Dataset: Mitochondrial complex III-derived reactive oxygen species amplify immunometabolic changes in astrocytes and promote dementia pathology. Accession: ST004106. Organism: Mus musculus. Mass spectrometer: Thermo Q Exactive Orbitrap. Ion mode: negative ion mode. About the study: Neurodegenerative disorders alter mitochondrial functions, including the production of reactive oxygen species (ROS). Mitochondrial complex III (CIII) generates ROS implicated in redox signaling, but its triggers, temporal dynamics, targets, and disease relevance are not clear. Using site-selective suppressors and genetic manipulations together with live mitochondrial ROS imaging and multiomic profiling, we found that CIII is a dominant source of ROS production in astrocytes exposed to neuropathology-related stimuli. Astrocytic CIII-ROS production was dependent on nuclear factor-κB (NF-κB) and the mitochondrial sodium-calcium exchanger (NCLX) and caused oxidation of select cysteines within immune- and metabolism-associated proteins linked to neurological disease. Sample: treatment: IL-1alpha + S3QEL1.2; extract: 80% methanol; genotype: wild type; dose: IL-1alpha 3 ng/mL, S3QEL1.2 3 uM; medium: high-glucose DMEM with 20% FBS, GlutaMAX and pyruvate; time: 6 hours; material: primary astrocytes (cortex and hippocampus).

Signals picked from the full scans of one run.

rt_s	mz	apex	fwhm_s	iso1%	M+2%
640	132.946	1.3e6	18	-	-
641	130.889	5.5e6	18	-	-
641	128.892	4.9e6	21	-	-
641	286.912	1.4e6	5	-	-
641	232.924	6.2e5	5	-	-
641	288.909	5.2e5	5	-	-
646	252.941	1.4e6	27	-	-
647	131.046	5.9e6	12	5	-
647	82.954	2.6e6	6	-	-
647	540.053	8.3e5	12	16	-
647	576.030	6.7e5	11	15	30
647	254.938	5.4e5	27	-	-
647	162.842	5.0e5	35	-	-
648	330.919	1.9e6	23	26	41
648	312.908	1.2e6	25	-	-
648	329.922	5.2e5	22	-	-
648	113.036	4.9e5	13	-	-
649	92.928	3.0e6	18	-	-
649	94.925	2.2e6	19	-	-
649	698.078	1.1e6	13	27	37
649	116.046	5.2e5	11	-	-
650	195.051	2.0e7	12	7	1
650	225.099	6.9e6	12	9	-
650	132.946	2.7e6	12	-	-
650	174.947	2.6e6	13	-	-
650	161.057	2.0e6	11	6	-
650	98.949	7.6e5	26	-	-
650	164.839	4.8e5	27	-	-
652	104.035	1.2e8	5	-	-
652	154.062	1.1e7	18	-	-
652	165.040	7.3e6	12	5	1
652	187.072	2.5e6	11	9	5
652	160.061	1.9e6	6	-	-
652	72.009	1.3e6	5	-	-
652	134.943	1.0e6	17	15	-
652	299.024	8.0e5	9	-	-
652	186.052	6.4e5	9	-	-
653	307.114	2.8e7	11	12	2
653	214.048	2.7e7	12	5	1
653	282.065	4.9e6	13	9	6
653	343.091	3.2e6	9	12	33
653	134.895	2.3e6	26	-	-
653	318.076	7.1e5	11	-	-
653	148.061	5.4e5	12	-	-
654	96.970	1.4e7	18	1	29
654	208.934	1.3e7	13	0	42
654	89.024	3.7e6	26	4	-
654	209.934	1.2e6	12	14	34
654	104.032	8.8e5	6	-	-
654	429.104	5.0e5	8	-	-
654	416.178	5.0e5	11	17	-
655	74.025	4.2e6	12	3	-
655	318.042	3.2e6	13	11	35
655	140.012	2.5e6	9	-	-
655	272.007	1.9e6	11	5	33
655	72.009	1.9e6	8	-	-
656	104.035	1.4e8	8	4	1
656	82.954	3.8e6	14	-	-
656	160.061	2.5e6	8	7	-
656	84.951	1.3e6	20	-	-
656	142.009	7.9e5	9	-	-
656	136.891	7.8e5	27	-	-
656	305.045	7.0e5	18	-	-
656	105.032	5.1e5	11	-	-
657	377.085	3.0e6	15	-	-
657	270.065	1.7e6	11	8	4
657	379.082	9.2e5	17	17	-
657	88.004	7.5e5	36	-	-
657	161.994	7.0e5	9	-	-
657	376.101	5.8e5	11	11	-
660	236.077	4.1e6	10	9	1
660	217.063	2.5e6	9	8	-
660	272.054	9.5e5	11	-	-
660	216.067	6.0e5	9	-	-
661	116.035	1.2e6	14	5	-
662	174.088	1.1e7	13	7	1
662	131.082	3.2e6	12	5	-
662	210.065	1.6e6	12	8	33
662	130.957	8.2e5	10	-	-
662	101.024	6.2e5	34	-	-
663	88.040	1.1e6	38	-	-
663	155.002	8.7e5	15	-	-
665	249.055	5.5e5	14	10	-
666	266.088	2.7e6	17	11	-
666	122.025	6.2e5	91	-	-
667	218.035	8.5e6	12	6	34
667	89.024	3.7e6	8	-	-
668	168.043	1.4e7	13	5	-
668	274.104	7.9e5	11	11	-
668	401.101	5.7e5	11	14	31
669	242.080	1.6e7	12	8	1
669	217.083	6.3e5	12	11	-
672	116.072	6.7e5	33	-	-
673	306.091	4.9e5	20	-	-
674	489.142	7.7e5	12	17	-
674	272.089	4.9e5	19	10	-
675	306.076	8.3e7	18	11	4
675	155.002	1.2e6	12	-	-
675	390.038	9.8e5	12	12	35
675	118.051	9.2e5	64	-	-
676	248.033	7.2e5	17	11	-
679	141.017	1.5e6	26	-	-
679	613.160	1.2e6	11	25	9
679	324.093	7.5e5	13	12	-
679	306.062	5.9e5	13	-	-
679	306.058	5.8e5	18	-	-
679	635.143	4.9e5	12	24	10
681	304.115	5.3e6	13	12	2
681	88.040	1.0e6	10	-	-
681	328.058	1.0e6	20	11	4
681	130.087	7.4e5	61	-	-
681	101.024	6.5e5	12	-	-
682	124.040	1.1e6	38	-	-
684	89.024	3.4e6	8	-	-
685	247.093	6.0e6	11	10	1
685	146.039	8.7e5	7	-	-
687	89.024	3.2e6	16	-	-
687	593.143	5.2e5	13	23	12
688	146.046	1.5e8	8	5	1
688	160.061	1.3e7	5	-	-
688	147.049	8.5e6	8	2	1
688	102.056	3.6e6	12	5	-
690	315.081	1.9e6	11	12	2
690	308.098	6.3e5	10	12	-
691	166.018	1.1e6	13	6	5
691	146.053	6.5e5	12	-	-
692	286.060	1.5e7	13	8	4
693	329.096	5.4e5	8	14	-
694	160.061	2.8e7	10	6	1
695	218.067	1.1e6	11	10	-
695	116.072	9.3e5	62	6	-
697	142.051	1.3e6	21	7	-
697	272.054	5.3e5	10	-	-
697	301.065	4.7e5	11	13	-
700	162.041	1.1e6	5	-	-
702	132.030	6.9e7	17	0	1
702	133.033	3.1e6	17	2	-
702	88.040	1.6e6	34	4	-
702	287.049	1.0e6	10	-	-
702	115.004	9.8e5	19	5	-
702	114.020	5.8e5	41	5	-
703	110.985	1.9e6	15	-	-
703	274.104	1.0e6	11	12	-
703	101.024	8.2e5	22	6	-
703	231.062	6.9e5	13	8	-
704	124.040	1.1e6	25	-	-
704	188.962	7.8e5	16	-	-
705	188.056	1.7e6	15	8	-
706	261.072	9.5e5	12	10	-
706	300.049	7.9e5	16	12	-
708	194.906	8.0e5	41	-	-
710	161.045	4.3e6	13	7	1
710	175.047	5.3e5	15	-	-
711	273.038	2.6e7	13	8	2
711	201.025	1.2e6	75	-	-
711	291.048	6.7e5	15	10	-
712	266.014	1.0e6	15	7	-
714	162.041	1.5e7	12	6	1
714	144.030	5.5e6	12	6	1
714	141.017	2.1e6	41	4	-
714	78.959	5.2e5	18	-	-
715	215.033	2.8e7	12	7	33
715	119.035	2.5e6	71	-	-
715	350.090	2.2e6	12	11	3
715	155.002	1.3e6	57	-	-
715	349.093	6.2e5	12	-	-
716	239.077	3.4e7	15	9	2
716	179.056	2.5e7	16	7	1
716	203.067	8.7e5	18	9	-
716	130.087	6.5e5	68	-	-
716	194.046	5.2e5	12	-	-
716	225.061	5.0e5	15	11	-
717	174.041	1.3e7	5	-	-
717	140.012	6.9e6	12	-	-
717	320.075	7.1e5	10	9	-
717	275.125	6.9e5	10	11	-
717	366.108	6.7e5	12	-	-
717	334.054	5.3e5	11	12	-
717	222.015	4.7e5	11	14	-
719	171.006	1.5e7	10	4	1
719	367.105	2.8e6	12	14	3
720	196.073	2.5e6	10	9	-
720	258.038	1.7e6	11	6	-
720	351.069	5.9e5	10	12	-
720	283.029	5.4e5	19	-	-
721	248.983	1.3e6	12	-	-
721	233.078	1.0e6	11	8	-
721	78.959	9.9e5	7	-	-
721	343.020	6.1e5	10	-	-
721	290.099	5.3e5	10	13	-
722	130.051	7.0e5	13	-	-
723	174.041	2.3e7	6	7	1
723	221.060	8.5e5	13	8	5
723	468.129	7.2e5	12	18	-
725	124.040	1.2e6	28	-	-
726	78.959	1.5e6	9	-	-
726	192.018	1.5e6	11	4	-
727	210.028	1.4e7	11	4	1
727	426.022	4.0e6	12	11	3
727	421.064	1.7e6	9	8	2
